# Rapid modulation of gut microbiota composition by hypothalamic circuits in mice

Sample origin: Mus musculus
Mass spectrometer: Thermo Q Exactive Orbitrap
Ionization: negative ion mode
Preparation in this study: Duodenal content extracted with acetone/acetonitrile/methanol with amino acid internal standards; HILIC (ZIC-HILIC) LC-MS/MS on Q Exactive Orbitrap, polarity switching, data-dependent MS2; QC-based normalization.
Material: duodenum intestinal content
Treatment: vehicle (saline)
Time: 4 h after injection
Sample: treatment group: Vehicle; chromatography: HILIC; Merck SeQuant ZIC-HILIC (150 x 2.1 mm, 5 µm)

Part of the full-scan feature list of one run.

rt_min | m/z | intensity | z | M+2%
31.15 | 182.9732 | 6.1e4 | - | -
31.15 | 150.0319 | 3.3e4 | - | -
31.15 | 123.9356 | 3.1e4 | - | -
31.15 | 112.0417 | 2.8e4 | - | -
31.15 | 137.0117 | 2.6e4 | - | -
31.15 | 98.9077 | 2.0e4 | - | -
31.15 | 176.8440 | 2.0e4 | - | -
31.20 | 137.0003 | 7.3e4 | - | -
31.20 | 266.1507 | 3.1e4 | - | -
31.20 | 92.0106 | 2.7e4 | - | -
31.20 | 156.0318 | 2.3e4 | - | -
31.20 | 133.9930 | 2.1e4 | - | -
31.26 | 82.9723 | 4.8e5 | - | -
31.26 | 128.9955 | 3.0e4 | - | -
31.26 | 155.9951 | 2.6e4 | - | -
31.26 | 204.9325 | 2.2e4 | - | -
31.31 | 66.0097 | 4.6e5 | - | -
31.31 | 135.9722 | 3.7e5 | - | -
31.31 | 146.9729 | 5.9e4 | - | -
31.31 | 253.8350 | 3.9e4 | - | -
31.31 | 197.8904 | 3.5e4 | - | -
31.31 | 174.0419 | 3.2e4 | - | -
31.31 | 87.0035 | 2.7e4 | - | -
31.31 | 213.0001 | 2.6e4 | - | -
31.31 | 91.0224 | 2.5e4 | - | -
31.31 | 401.2912 | 2.4e4 | - | -
31.31 | 207.9191 | 2.2e4 | - | -
31.31 | 219.9697 | 2.1e4 | - | -
31.36 | 182.9828 | 4.5e5 | - | -
31.36 | 99.9268 | 3.3e4 | - | -
31.36 | 189.0417 | 3.2e4 | - | -
31.36 | 222.9983 | 2.9e4 | - | -
31.36 | 362.9734 | 2.7e4 | - | -
31.36 | 204.0421 | 2.0e4 | - | -
31.36 | 154.0523 | 1.9e4 | - | -
31.42 | 112.9825 | 6.9e4 | - | -
31.42 | 219.0148 | 3.1e4 | - | -
31.42 | 192.0341 | 2.6e4 | - | -
31.42 | 199.0379 | 2.3e4 | - | -
31.42 | 109.0168 | 2.1e4 | - | -
